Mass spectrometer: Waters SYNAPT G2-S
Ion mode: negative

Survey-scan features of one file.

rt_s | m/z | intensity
548 | 451.298 | 2.7e3
548 | 356.181 | 2.4e3
548 | 399.141 | 1.9e3
548 | 332.182 | 8.4e2
548 | 449.281 | 7.8e2
551 | 399.209 | 2.3e3
551 | 342.166 | 1.7e3
551 | 481.305 | 1.5e3
551 | 383.273 | 1.3e3
551 | 409.252 | 1.1e3
551 | 601.473 | 9.1e2
551 | 338.199 | 6.4e2
551 | 631.517 | 5.9e2
551 | 381.130 | 5.4e2
551 | 430.190 | 3.4e2
551 | 507.157 | 3.3e2
556 | 383.146 | 1.6e3
556 | 381.257 | 1.5e3
556 | 267.229 | 1.5e3
556 | 337.234 | 1.5e3
556 | 385.127 | 9.8e2
556 | 393.257 | 8.2e2
556 | 401.158 | 7.6e2
556 | 195.904 | 7.6e2
556 | 465.146 | 5.2e2
556 | 192.989 | 4.8e2
556 | 483.195 | 3.7e2
560 | 227.199 | 2.5e3
560 | 385.162 | 2.4e3
560 | 629.504 | 1.8e3
560 | 465.312 | 1.7e3
560 | 421.288 | 1.1e3
560 | 399.304 | 8.2e2
560 | 447.302 | 7.4e2
560 | 366.228 | 6.0e2
560 | 101.941 | 3.3e2
565 | 391.241 | 1.7e3
565 | 497.262 | 1.3e3
565 | 223.026 | 8.5e2
565 | 437.153 | 7.4e2
565 | 397.287 | 6.3e2
565 | 265.250 | 4.8e2
565 | 580.222 | 4.7e2
565 | 254.848 | 4.1e2
565 | 451.167 | 4.0e2
568 | 339.121 | 1.9e3
568 | 316.775 | 1.7e3
568 | 409.237 | 1.3e3
568 | 257.844 | 1.1e3
568 | 339.757 | 1.1e3
568 | 412.177 | 1.0e3
568 | 425.195 | 9.5e2
568 | 100.926 | 9.1e2
568 | 379.240 | 8.7e2
568 | 307.154 | 7.3e2
568 | 253.250 | 4.3e2
568 | 154.946 | 3.9e2
568 | 258.844 | 3.8e2
568 | 427.207 | 3.6e2
568 | 307.260 | 3.5e2
568 | 421.216 | 3.3e2
573 | 338.756 | 2.6e3
573 | 217.852 | 2.5e3
573 | 309.239 | 2.0e3
573 | 411.177 | 1.8e3
573 | 321.239 | 1.6e3
573 | 281.244 | 1.5e3
573 | 425.190 | 1.4e3
573 | 214.857 | 1.3e3
573 | 509.159 | 1.3e3
573 | 531.106 | 1.2e3
573 | 378.747 | 1.2e3
573 | 413.192 | 1.1e3
573 | 218.851 | 1.0e3
573 | 438.678 | 1.0e3
573 | 339.285 | 9.5e2
573 | 409.161 | 8.2e2
573 | 317.774 | 6.8e2
573 | 413.172 | 6.1e2
573 | 615.489 | 5.9e2
573 | 397.325 | 5.8e2
573 | 423.176 | 5.2e2
573 | 197.855 | 5.0e2
573 | 336.761 | 4.8e2
573 | 279.266 | 4.8e2
573 | 240.832 | 4.6e2
573 | 354.730 | 4.2e2
573 | 416.698 | 2.6e2
577 | 114.934 | 2.6e3
577 | 437.319 | 2.1e3
577 | 435.304 | 1.8e3
577 | 411.138 | 1.8e3
577 | 659.512 | 1.7e3
577 | 225.220 | 1.5e3
577 | 295.260 | 1.5e3
577 | 413.155 | 1.4e3
577 | 184.914 | 7.9e2
577 | 439.132 | 7.4e2
577 | 469.182 | 7.4e2
577 | 272.817 | 7.1e2
